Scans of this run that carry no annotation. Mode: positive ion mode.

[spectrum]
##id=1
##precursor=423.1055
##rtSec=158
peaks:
84.084 | 4
86.096 | 3
102.056 | 5
112.050 | 42
113.058 | 3
120.081 | 11
127.046 | 8
128.082 | 3
136.061 | 100
137.079 | 4
141.067 | 4
181.097 | 3
192.079 | 3
198.138 | 3
251.135 | 3
276.088 | 4
332.076 | 4
389.183 | 4

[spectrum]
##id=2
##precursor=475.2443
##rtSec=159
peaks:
101.071 | 7
132.045 | 19
183.112 | 8
187.110 | 10
201.121 | 12
215.101 | 7
215.140 | 7
217.120 | 8
227.100 | 9
231.098 | 7
259.115 | 14
260.125 | 7
284.117 | 18
302.126 | 31
327.120 | 58
328.122 | 22
345.131 | 100
346.136 | 21

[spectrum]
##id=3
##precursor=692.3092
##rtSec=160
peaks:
148.058 | 23
159.076 | 14
173.128 | 75
201.122 | 100
231.099 | 27
244.092 | 22
249.109 | 34
272.161 | 24
274.104 | 30
345.142 | 14
403.148 | 31
474.180 | 26
492.198 | 15
509.238 | 15
527.254 | 14
545.260 | 15
674.292 | 17
692.313 | 20

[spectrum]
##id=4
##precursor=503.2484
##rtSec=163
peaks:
86.095 | 16
132.102 | 12
141.066 | 14
143.118 | 21
155.080 | 12
159.076 | 59
173.092 | 17
183.107 | 12
185.164 | 32
186.090 | 11
187.072 | 100
187.105 | 13
189.122 | 35
201.123 | 29
212.110 | 13
213.160 | 14
227.069 | 13
244.095 | 65

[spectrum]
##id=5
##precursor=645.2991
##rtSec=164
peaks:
86.097 | 9
156.076 | 22
185.092 | 26
213.086 | 31
230.149 | 9
235.118 | 31
248.159 | 21
253.129 | 100
254.133 | 20
258.104 | 7
326.174 | 25
327.173 | 8
343.200 | 12
454.235 | 17
501.219 | 8
642.251 | 86
643.256 | 57
645.301 | 22

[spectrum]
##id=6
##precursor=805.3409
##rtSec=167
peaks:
129.104 | 61
130.106 | 7
187.104 | 13
213.089 | 9
221.089 | 8
226.119 | 29
229.154 | 9
244.131 | 34
316.137 | 8
355.160 | 13
373.185 | 14
433.178 | 29
434.177 | 8
435.172 | 8
477.233 | 7
561.283 | 8
585.250 | 9
805.342 | 100

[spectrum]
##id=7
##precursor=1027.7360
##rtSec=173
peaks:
167.030 | 7
204.088 | 25
274.091 | 74
275.093 | 4
292.104 | 100
348.048 | 4
351.211 | 6
359.188 | 7
366.140 | 56
367.143 | 9
368.153 | 6
454.154 | 11
528.193 | 8
657.234 | 30
658.239 | 15
659.235 | 7
754.385 | 5
770.249 | 5

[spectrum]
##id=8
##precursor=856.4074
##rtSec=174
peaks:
116.071 | 11
187.109 | 22
204.091 | 14
233.150 | 15
240.136 | 50
258.142 | 18
259.152 | 11
311.181 | 12
342.128 | 24
343.141 | 11
413.168 | 65
414.168 | 15
426.237 | 53
427.227 | 13
431.181 | 100
432.182 | 23
599.262 | 16
622.040 | 14

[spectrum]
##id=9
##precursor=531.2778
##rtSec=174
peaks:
136.076 | 100
143.082 | 18
147.073 | 19
159.118 | 16
169.062 | 17
172.067 | 16
182.082 | 35
183.151 | 25
185.165 | 18
187.074 | 30
187.109 | 17
201.125 | 68
202.084 | 27
229.118 | 33
231.094 | 18
240.142 | 20
265.117 | 55
286.144 | 37

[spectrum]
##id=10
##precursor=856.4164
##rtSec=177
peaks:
168.062 | 6
185.099 | 7
187.107 | 16
203.105 | 11
204.087 | 6
232.119 | 7
237.129 | 6
259.098 | 7
265.089 | 8
321.139 | 6
348.100 | 9
366.139 | 6
435.184 | 6
510.179 | 6
559.225 | 6
766.296 | 6
776.364 | 6
856.418 | 100

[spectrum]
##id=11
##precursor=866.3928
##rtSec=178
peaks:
86.096 | 8
126.053 | 9
144.069 | 6
201.094 | 7
203.105 | 8
240.106 | 14
245.183 | 11
258.110 | 29
262.145 | 12
329.146 | 28
409.168 | 8
409.208 | 22
458.183 | 19
459.200 | 6
463.199 | 8
574.237 | 7
610.288 | 6
866.394 | 100

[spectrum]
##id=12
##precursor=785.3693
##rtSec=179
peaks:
141.100 | 13
169.095 | 28
187.111 | 34
240.135 | 64
259.091 | 21
268.088 | 14
316.112 | 15
342.130 | 65
355.200 | 100
356.202 | 18
360.143 | 26
413.170 | 88
414.177 | 23
431.178 | 63
432.182 | 16
528.239 | 20
612.277 | 12
670.310 | 15

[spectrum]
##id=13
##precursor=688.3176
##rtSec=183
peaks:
173.055 | 11
187.108 | 15
198.088 | 12
204.095 | 15
213.089 | 15
215.130 | 17
217.083 | 14
229.155 | 100
230.117 | 24
243.111 | 34
244.094 | 39
245.119 | 15
258.109 | 16
274.113 | 12
286.148 | 13
300.163 | 13
387.187 | 12
460.157 | 14

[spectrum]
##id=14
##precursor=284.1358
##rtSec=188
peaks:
82.047 | 3
83.059 | 10
84.042 | 4
93.045 | 20
95.062 | 3
108.047 | 3
110.070 | 100
111.074 | 7
115.089 | 2
118.067 | 8
132.073 | 2
142.064 | 2
143.074 | 2
146.059 | 5
170.059 | 3
176.083 | 3
194.092 | 4
204.081 | 3

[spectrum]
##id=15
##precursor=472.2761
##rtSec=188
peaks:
125.069 | 7
130.064 | 12
141.108 | 8
148.059 | 8
155.081 | 8
157.137 | 22
172.116 | 7
173.095 | 11
181.104 | 9
183.112 | 11
183.150 | 10
185.129 | 10
187.072 | 9
187.107 | 100
188.114 | 12
201.121 | 10
201.142 | 7
288.153 | 11

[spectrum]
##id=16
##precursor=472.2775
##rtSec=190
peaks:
86.092 | 14
136.076 | 18
153.101 | 14
155.087 | 16
157.133 | 27
171.115 | 30
173.094 | 19
183.116 | 17
183.153 | 16
185.129 | 31
186.127 | 13
187.108 | 100
188.112 | 18
201.127 | 14
203.099 | 14
215.137 | 12
228.141 | 17
270.144 | 12

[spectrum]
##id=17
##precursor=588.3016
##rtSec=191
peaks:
86.098 | 16
116.068 | 14
171.073 | 28
173.092 | 100
185.093 | 23
187.108 | 25
200.138 | 14
201.127 | 16
202.083 | 16
214.155 | 19
228.134 | 36
229.154 | 16
258.110 | 20
260.128 | 21
285.118 | 16
300.159 | 14
311.174 | 18
370.203 | 17

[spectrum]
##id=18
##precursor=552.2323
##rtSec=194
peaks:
103.053 | 6
120.081 | 100
121.085 | 12
136.078 | 5
159.076 | 20
173.056 | 6
177.089 | 9
217.097 | 5
235.106 | 9
239.072 | 5
256.096 | 17
257.091 | 5
261.124 | 10
263.104 | 32
264.102 | 6
274.104 | 27
320.127 | 7
403.161 | 5

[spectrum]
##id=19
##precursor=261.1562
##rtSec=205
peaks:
84.044 | 9
84.082 | 100
85.086 | 10
87.057 | 8
95.011 | 5
110.023 | 7
110.068 | 10
111.090 | 7
112.043 | 6
123.090 | 6
129.107 | 11
130.086 | 12
132.097 | 6
156.072 | 6
157.095 | 7
158.105 | 6
192.009 | 5
221.096 | 6

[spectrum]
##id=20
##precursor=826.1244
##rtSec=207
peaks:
146.062 | 3
188.072 | 49
189.077 | 6
205.098 | 22
206.104 | 2
359.198 | 3
400.224 | 5
622.035 | 100
623.036 | 14

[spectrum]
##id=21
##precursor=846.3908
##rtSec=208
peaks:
234.147 | 19
244.093 | 40
245.078 | 64
258.111 | 28
315.136 | 49
343.165 | 21
344.150 | 31
414.197 | 18
428.213 | 39
429.220 | 20
503.243 | 20
587.236 | 42
640.268 | 25
658.274 | 100
753.339 | 22
771.366 | 43
772.362 | 39
846.386 | 68

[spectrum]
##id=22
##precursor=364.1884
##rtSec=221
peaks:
98.061 | 8
112.090 | 9
120.082 | 100
136.082 | 7
139.088 | 9
146.058 | 10
152.072 | 7
167.081 | 8
175.127 | 9
187.061 | 9
203.110 | 9
217.116 | 33
240.082 | 9
240.121 | 7
247.936 | 9
266.093 | 8
269.931 | 9
319.138 | 7

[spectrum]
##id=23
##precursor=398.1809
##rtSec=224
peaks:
86.099 | 14
110.071 | 100
111.070 | 14
116.071 | 14
120.081 | 10
122.070 | 11
136.079 | 10
146.099 | 11
147.043 | 11
150.064 | 12
167.071 | 19
175.043 | 12
181.097 | 10
195.090 | 15
195.111 | 14
207.064 | 16
215.142 | 13
253.107 | 11

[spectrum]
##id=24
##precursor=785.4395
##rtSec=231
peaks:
126.024 | 5
337.254 | 3
355.262 | 3
462.267 | 26
463.269 | 8
464.266 | 3
480.277 | 100
481.281 | 30
482.280 | 10
498.288 | 16
499.291 | 6
516.297 | 3

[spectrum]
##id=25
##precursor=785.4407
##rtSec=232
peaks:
126.024 | 4
269.160 | 11
270.163 | 3
272.173 | 7
337.251 | 4
355.268 | 4
462.268 | 31
463.269 | 7
464.275 | 2
480.283 | 100
481.284 | 30
482.285 | 13
483.292 | 2
498.292 | 14
499.291 | 5
516.305 | 3

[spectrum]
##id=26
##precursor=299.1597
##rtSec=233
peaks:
105.070 | 10
119.086 | 13
143.088 | 6
159.084 | 6
163.969 | 72
171.120 | 11
173.133 | 5
181.981 | 60
183.119 | 9
187.150 | 9
199.992 | 100
201.982 | 9
209.129 | 5
211.146 | 6
218.004 | 15
239.181 | 5
252.186 | 8
293.226 | 6

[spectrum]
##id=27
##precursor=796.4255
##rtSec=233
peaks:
126.023 | 5
278.152 | 2
337.257 | 5
355.266 | 7
450.277 | 2
462.271 | 30
463.278 | 8
464.276 | 6
480.283 | 100
481.286 | 34
482.286 | 14
483.285 | 5
498.294 | 8
499.293 | 4
518.217 | 2

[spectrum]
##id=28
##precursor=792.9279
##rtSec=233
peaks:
126.024 | 4
274.188 | 27
275.195 | 5
276.141 | 3
278.153 | 8
279.165 | 3
319.246 | 2
337.253 | 5
355.264 | 5
462.271 | 38
463.274 | 9
464.278 | 3
480.282 | 100
481.285 | 33
482.280 | 7
483.282 | 2
498.296 | 13
499.293 | 5

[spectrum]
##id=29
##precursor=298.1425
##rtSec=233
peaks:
86.098 | 18
105.072 | 14
107.081 | 8
131.084 | 7
159.119 | 11
163.969 | 54
181.982 | 36
182.983 | 10
185.135 | 9
199.147 | 7
199.991 | 100
201.988 | 7
213.164 | 6
217.993 | 7
223.011 | 10
254.165 | 7
255.168 | 9
272.978 | 7

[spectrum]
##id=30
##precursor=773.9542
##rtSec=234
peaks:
126.024 | 5
260.198 | 53
261.201 | 7
355.266 | 3
462.272 | 20
463.277 | 4
480.281 | 100
481.287 | 29
482.282 | 7
498.292 | 28
499.296 | 7
500.296 | 3
516.303 | 11
517.301 | 3

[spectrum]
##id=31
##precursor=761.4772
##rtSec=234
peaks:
86.096 | 8
147.117 | 4
201.125 | 3
215.147 | 3
229.162 | 4
245.186 | 68
246.184 | 100
247.184 | 13
326.180 | 3
337.259 | 5
355.264 | 4
462.269 | 5
463.282 | 5
480.288 | 10
487.301 | 3
488.307 | 3
489.279 | 5
498.296 | 4

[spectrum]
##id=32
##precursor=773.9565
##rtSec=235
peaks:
126.024 | 4
260.201 | 9
337.258 | 3
355.267 | 2
462.273 | 20
463.277 | 7
480.284 | 100
481.288 | 28
482.286 | 8
498.296 | 25
499.299 | 8
500.300 | 2
516.304 | 9
517.309 | 3

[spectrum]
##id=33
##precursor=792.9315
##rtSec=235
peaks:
126.023 | 8
257.154 | 6
260.198 | 4
274.163 | 4
274.192 | 14
275.169 | 8
276.166 | 11
278.154 | 6
337.253 | 5
462.268 | 22
463.280 | 7
480.281 | 100
481.288 | 27
482.287 | 9
498.293 | 12
499.292 | 6
518.234 | 3
559.307 | 4

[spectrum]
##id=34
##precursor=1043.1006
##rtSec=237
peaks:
462.274 | 8
480.286 | 100
481.287 | 24
482.292 | 15
498.295 | 36
499.303 | 13
516.307 | 17
517.307 | 7
518.303 | 7
529.343 | 6
530.334 | 10
531.320 | 7
538.302 | 9
539.294 | 7
1031.616 | 34
1032.604 | 19
1033.629 | 10
1034.606 | 8

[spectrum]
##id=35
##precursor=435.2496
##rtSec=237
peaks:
129.107 | 11
130.089 | 16
140.072 | 16
141.073 | 9
141.111 | 9
147.116 | 11
183.153 | 17
185.096 | 15
203.108 | 100
211.147 | 29
231.100 | 24
244.170 | 48
282.190 | 14
325.191 | 20
326.194 | 15
357.260 | 12
358.216 | 32
396.238 | 10

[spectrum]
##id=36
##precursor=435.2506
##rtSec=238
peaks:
84.049 | 10
102.058 | 9
140.072 | 24
141.068 | 10
173.094 | 22
185.098 | 9
203.106 | 100
204.107 | 12
231.101 | 30
244.174 | 39
253.137 | 11
282.195 | 8
325.199 | 25
337.257 | 10
341.194 | 8
358.212 | 12
359.272 | 11
396.232 | 19

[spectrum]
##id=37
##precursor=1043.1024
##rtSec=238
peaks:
126.023 | 5
462.277 | 12
463.273 | 5
480.287 | 100
481.291 | 44
482.283 | 17
498.297 | 30
499.299 | 15
516.306 | 16
517.313 | 12
531.294 | 22
532.253 | 5
532.290 | 8
538.288 | 6
1031.595 | 24
1032.626 | 11
1033.606 | 9
1034.615 | 5

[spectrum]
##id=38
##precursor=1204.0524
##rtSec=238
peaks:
288.219 | 9
343.241 | 6
375.243 | 6
462.275 | 15
480.287 | 42
481.280 | 13
482.293 | 7
498.294 | 30
516.308 | 23
617.334 | 6
861.529 | 9
1031.111 | 6
1031.496 | 10
1031.611 | 100
1032.474 | 6
1032.614 | 67
1033.607 | 42
1034.615 | 9

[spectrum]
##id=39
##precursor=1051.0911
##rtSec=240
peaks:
269.166 | 13
462.269 | 15
480.283 | 100
481.191 | 8
481.285 | 23
482.284 | 14
498.293 | 30
499.287 | 13
516.308 | 28
531.311 | 14
533.283 | 16
534.284 | 8
538.287 | 33
544.313 | 8
557.297 | 8
1031.613 | 43
1032.614 | 22
1033.613 | 11

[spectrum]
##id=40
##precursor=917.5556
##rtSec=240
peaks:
269.168 | 12
278.164 | 11
288.205 | 68
293.141 | 66
402.249 | 11
403.234 | 17
403.271 | 11
462.274 | 11
463.279 | 8
480.235 | 8
480.287 | 100
481.291 | 22
498.307 | 29
499.293 | 16
516.304 | 17
803.513 | 13
808.386 | 8
808.451 | 9

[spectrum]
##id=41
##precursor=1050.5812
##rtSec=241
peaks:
462.276 | 10
480.288 | 100
481.287 | 39
498.294 | 24
499.296 | 7
516.303 | 31
531.329 | 13
532.308 | 14
533.262 | 8
533.336 | 16
538.292 | 15
545.349 | 12
558.395 | 10
561.308 | 8
1031.589 | 20
1031.658 | 10
1032.613 | 14
1033.627 | 7

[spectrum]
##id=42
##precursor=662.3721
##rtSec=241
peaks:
126.023 | 28
159.116 | 11
211.148 | 15
275.127 | 26
288.205 | 31
293.140 | 100
294.143 | 12
294.183 | 68
295.183 | 15
300.129 | 10
337.259 | 19
355.265 | 11
462.274 | 39
480.279 | 73
481.284 | 32
482.275 | 11
498.288 | 16
538.282 | 12

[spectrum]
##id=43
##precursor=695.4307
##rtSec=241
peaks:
126.025 | 34
143.119 | 11
159.116 | 11
171.118 | 11
173.129 | 9
353.208 | 10
354.164 | 9
357.255 | 27
359.263 | 91
360.252 | 13
361.255 | 12
439.221 | 14
462.271 | 47
480.283 | 100
481.282 | 38
482.290 | 11
498.295 | 19
499.292 | 10

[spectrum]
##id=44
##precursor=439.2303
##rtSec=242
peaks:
84.084 | 18
110.073 | 67
129.105 | 16
143.121 | 100
147.116 | 16
171.114 | 18
199.113 | 32
215.140 | 94
221.104 | 23
227.108 | 31
249.098 | 17
267.113 | 29
337.259 | 19
356.149 | 37
360.270 | 16
378.144 | 23
396.158 | 21
424.149 | 28

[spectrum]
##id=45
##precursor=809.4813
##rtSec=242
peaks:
126.025 | 4
129.100 | 4
136.078 | 3
275.173 | 4
288.126 | 3
292.207 | 15
294.184 | 100
294.224 | 12
295.193 | 18
337.258 | 6
338.258 | 4
355.268 | 4
462.282 | 13
463.274 | 4
480.281 | 32
481.289 | 14
588.375 | 5
589.354 | 4

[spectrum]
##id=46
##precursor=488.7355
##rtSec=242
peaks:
120.082 | 100
169.099 | 8
175.122 | 10
177.105 | 16
191.124 | 9
201.126 | 9
205.098 | 16
231.117 | 9
243.141 | 9
255.151 | 29
272.174 | 9
276.137 | 47
319.175 | 9
343.216 | 24
458.245 | 13
459.249 | 11
462.276 | 13
480.285 | 8

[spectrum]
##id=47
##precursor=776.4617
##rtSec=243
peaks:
126.023 | 5
260.199 | 4
337.257 | 3
355.263 | 4
462.271 | 22
463.275 | 7
480.282 | 100
481.286 | 28
482.285 | 9
483.282 | 3
498.294 | 22
499.296 | 7
500.293 | 2
516.304 | 7
517.310 | 3

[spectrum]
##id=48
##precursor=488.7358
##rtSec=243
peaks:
120.082 | 100
121.083 | 5
129.067 | 7
175.123 | 6
177.105 | 14
191.121 | 12
205.099 | 10
219.113 | 6
231.116 | 6
243.133 | 5
244.099 | 5
255.148 | 19
272.176 | 9
276.138 | 23
337.258 | 5
343.214 | 24
344.216 | 5
458.237 | 10

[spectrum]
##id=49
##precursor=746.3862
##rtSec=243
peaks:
120.083 | 24
126.022 | 14
272.173 | 13
276.140 | 53
337.247 | 12
347.179 | 42
454.242 | 26
455.221 | 11
460.288 | 21
460.315 | 21
462.267 | 34
480.285 | 100
481.283 | 28
488.736 | 64
489.235 | 45
498.291 | 19
630.294 | 40
701.337 | 12

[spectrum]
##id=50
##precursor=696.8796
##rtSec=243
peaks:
126.022 | 12
143.120 | 24
171.116 | 48
172.119 | 14
337.252 | 17
354.173 | 25
354.683 | 17
356.191 | 19
357.246 | 14
359.245 | 10
361.250 | 14
365.224 | 13
439.239 | 32
462.273 | 36
480.284 | 100
481.292 | 38
482.241 | 10
498.284 | 16

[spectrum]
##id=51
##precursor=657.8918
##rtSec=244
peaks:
126.024 | 11
266.163 | 4
284.175 | 100
285.178 | 12
286.177 | 2
288.204 | 2
337.254 | 7
355.262 | 4
462.269 | 17
463.272 | 8
464.267 | 3
471.261 | 3
480.284 | 34
481.285 | 14
482.283 | 3
498.290 | 5
499.293 | 2

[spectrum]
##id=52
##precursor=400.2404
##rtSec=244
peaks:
110.073 | 49
126.023 | 42
129.104 | 9
147.078 | 6
147.113 | 10
156.079 | 14
157.080 | 6
159.115 | 9
208.067 | 6
212.107 | 8
249.139 | 6
266.166 | 39
267.167 | 6
284.175 | 100
285.179 | 13
319.246 | 6
337.258 | 18
355.268 | 7

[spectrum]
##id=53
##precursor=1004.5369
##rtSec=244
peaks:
454.251 | 17
455.248 | 14
460.316 | 14
462.269 | 15
463.267 | 19
480.282 | 100
481.286 | 30
482.284 | 13
488.305 | 30
488.746 | 28
489.264 | 14
489.308 | 20
490.293 | 24
498.288 | 16
516.304 | 23
517.324 | 23
746.885 | 15
976.464 | 15

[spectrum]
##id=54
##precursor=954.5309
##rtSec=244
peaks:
284.173 | 27
322.189 | 8
356.197 | 10
373.285 | 9
436.234 | 30
437.256 | 21
438.259 | 9
462.276 | 17
480.220 | 8
480.285 | 100
481.297 | 28
482.293 | 12
498.296 | 30
499.300 | 12
516.303 | 11
517.314 | 8
799.476 | 18
877.466 | 11

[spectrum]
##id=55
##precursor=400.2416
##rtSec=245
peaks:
110.073 | 100
111.076 | 10
126.023 | 52
129.102 | 13
147.116 | 35
156.079 | 22
159.118 | 12
161.134 | 8
185.134 | 10
199.148 | 9
208.068 | 10
213.165 | 10
266.163 | 35
284.175 | 89
285.182 | 16
319.246 | 12
337.256 | 22
355.265 | 9

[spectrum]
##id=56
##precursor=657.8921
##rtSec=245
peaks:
126.024 | 12
266.162 | 5
284.176 | 100
285.178 | 19
286.183 | 2
292.206 | 4
337.257 | 5
355.267 | 6
356.264 | 2
462.275 | 11
463.275 | 5
480.285 | 36
481.288 | 11
482.294 | 5
498.298 | 5
499.299 | 3

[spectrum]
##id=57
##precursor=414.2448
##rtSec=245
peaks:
110.072 | 30
111.077 | 7
126.024 | 24
143.120 | 7
155.086 | 6
156.079 | 15
157.094 | 10
158.095 | 5
175.121 | 85
203.142 | 8
208.061 | 5
213.159 | 5
295.151 | 8
312.181 | 100
313.182 | 15
319.245 | 6
337.258 | 14
355.269 | 6

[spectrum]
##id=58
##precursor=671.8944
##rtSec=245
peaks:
126.023 | 5
312.181 | 100
313.184 | 14
314.188 | 3
337.255 | 3
355.265 | 3
462.275 | 18
463.281 | 3
480.283 | 35
481.283 | 9
482.282 | 2
498.291 | 6

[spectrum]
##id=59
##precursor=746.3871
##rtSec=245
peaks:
126.023 | 15
231.173 | 7
276.139 | 16
312.186 | 10
337.263 | 13
347.179 | 13
455.238 | 12
458.221 | 8
458.320 | 13
460.311 | 25
461.286 | 11
462.271 | 36
463.271 | 24
480.284 | 100
481.288 | 30
488.729 | 22
498.294 | 18
701.328 | 11

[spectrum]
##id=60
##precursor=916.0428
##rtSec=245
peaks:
126.021 | 8
284.175 | 100
285.174 | 20
288.202 | 10
292.204 | 31
293.215 | 9
312.185 | 14
399.190 | 9
403.207 | 9
403.257 | 9
462.275 | 11
480.286 | 93
481.285 | 35
498.296 | 48
516.306 | 18
799.466 | 24
800.482 | 16
801.484 | 8

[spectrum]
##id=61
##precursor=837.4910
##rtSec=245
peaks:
126.024 | 6
201.084 | 3
260.196 | 3
284.174 | 4
312.191 | 5
322.192 | 100
323.197 | 22
324.205 | 4
326.185 | 5
337.257 | 5
355.269 | 3
398.207 | 3
462.273 | 12
463.286 | 3
480.280 | 15
481.294 | 7
487.245 | 3
650.368 | 5

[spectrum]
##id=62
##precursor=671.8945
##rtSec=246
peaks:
126.023 | 6
312.182 | 100
313.185 | 13
314.183 | 2
337.255 | 5
462.276 | 16
463.276 | 5
480.285 | 38
481.289 | 10
482.280 | 2
498.294 | 5

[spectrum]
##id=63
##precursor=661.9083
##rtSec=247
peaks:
126.024 | 8
161.137 | 4
204.100 | 5
275.175 | 7
284.175 | 12
292.205 | 100
293.208 | 20
294.210 | 3
337.259 | 10
402.195 | 4
462.272 | 16
463.276 | 6
480.283 | 47
481.287 | 18
482.286 | 4
496.277 | 3
498.292 | 10
499.298 | 3

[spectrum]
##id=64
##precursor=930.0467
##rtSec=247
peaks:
284.172 | 7
292.216 | 14
312.183 | 100
313.186 | 8
415.299 | 9
416.294 | 44
417.205 | 6
417.265 | 12
417.299 | 16
462.280 | 13
480.286 | 62
481.291 | 21
482.286 | 8
498.303 | 11
516.309 | 13
517.309 | 6
827.496 | 14
828.475 | 9

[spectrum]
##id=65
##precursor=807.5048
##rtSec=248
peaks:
126.023 | 5
129.105 | 3
201.120 | 2
204.109 | 3
221.131 | 3
275.180 | 14
276.181 | 5
288.198 | 4
292.205 | 100
293.208 | 17
294.191 | 3
295.151 | 3
337.256 | 5
462.274 | 9
480.285 | 13
481.278 | 4
498.289 | 3
589.321 | 3

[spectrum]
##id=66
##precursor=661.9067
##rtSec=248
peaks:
126.024 | 35
186.127 | 17
214.118 | 15
284.173 | 15
288.206 | 24
292.162 | 10
292.205 | 100
293.208 | 23
337.255 | 16
402.698 | 9
462.270 | 32
463.272 | 10
480.283 | 47
481.285 | 31
482.282 | 9
496.284 | 14
498.289 | 12
589.361 | 12

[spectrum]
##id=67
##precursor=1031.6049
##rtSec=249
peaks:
435.198 | 6
460.261 | 4
462.274 | 25
463.276 | 8
478.268 | 21
479.274 | 7
480.285 | 100
481.288 | 28
482.287 | 10
496.280 | 92
497.283 | 30
498.292 | 32
499.300 | 8
514.291 | 35
515.295 | 10
516.304 | 11
517.307 | 4
599.345 | 6

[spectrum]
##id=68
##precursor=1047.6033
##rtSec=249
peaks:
260.205 | 6
460.260 | 10
461.268 | 5
478.270 | 100
479.273 | 29
480.282 | 17
496.283 | 86
497.288 | 28
498.291 | 11
514.294 | 70
515.298 | 22
516.305 | 7
531.323 | 7
532.305 | 91
533.309 | 21
534.310 | 7
535.295 | 6
536.276 | 7

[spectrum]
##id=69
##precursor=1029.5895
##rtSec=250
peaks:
126.023 | 2
460.258 | 3
462.275 | 15
463.277 | 4
478.270 | 15
479.274 | 5
480.286 | 21
481.287 | 5
496.282 | 100
497.285 | 27
498.290 | 15
499.294 | 3
514.294 | 8
515.299 | 2
516.306 | 3

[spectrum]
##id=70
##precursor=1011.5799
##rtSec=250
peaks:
126.023 | 2
353.251 | 3
460.260 | 5
462.276 | 12
463.274 | 3
478.273 | 15
479.275 | 3
480.285 | 20
481.287 | 5
496.282 | 100
497.288 | 29
498.297 | 46
499.297 | 12
500.297 | 3
514.297 | 5
516.312 | 3
884.553 | 5
886.567 | 2

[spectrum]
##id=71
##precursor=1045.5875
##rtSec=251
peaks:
126.026 | 5
260.199 | 6
460.257 | 8
462.274 | 8
478.268 | 58
479.273 | 18
480.281 | 12
496.279 | 100
497.283 | 29
498.293 | 18
514.294 | 35
515.296 | 13
516.299 | 7
531.328 | 5
532.306 | 37
533.296 | 15
536.273 | 6
536.313 | 5

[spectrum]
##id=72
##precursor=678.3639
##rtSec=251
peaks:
126.025 | 13
175.151 | 6
201.134 | 5
208.063 | 8
213.171 | 6
319.240 | 5
333.197 | 10
337.257 | 29
338.262 | 5
353.240 | 6
371.261 | 5
462.220 | 6
462.273 | 100
463.274 | 23
464.271 | 11
478.267 | 6
480.281 | 15
499.302 | 5

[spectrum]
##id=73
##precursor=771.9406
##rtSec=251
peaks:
126.027 | 9
215.146 | 4
260.199 | 34
460.249 | 8
462.272 | 19
478.267 | 21
479.274 | 6
480.287 | 34
481.289 | 9
496.279 | 100
497.191 | 5
497.284 | 16
498.289 | 22
514.278 | 12
516.302 | 4
518.291 | 10
519.285 | 10
536.292 | 6

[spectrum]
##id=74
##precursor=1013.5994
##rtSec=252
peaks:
337.260 | 8
460.262 | 6
462.278 | 100
463.281 | 25
464.292 | 28
465.297 | 8
478.271 | 14
480.289 | 82
481.291 | 19
482.298 | 6
496.285 | 28
497.288 | 9
498.299 | 69
499.303 | 19
500.309 | 4
514.296 | 7
516.311 | 33
517.315 | 8

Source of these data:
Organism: Mus musculus
Mass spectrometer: maXis
Background: antibiotic treated (ampicillin, vancomycin, neomycin, metronidazole)
Treatment: gavage of Glycocholic acid
Health: healthy
Method: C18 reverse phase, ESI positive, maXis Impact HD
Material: jejunum
Extract: methanol-water (7:3)
Study: Antibiotic Mice All Tissue
Keywords: Antibiotics, Bile Acids, Mice tissue
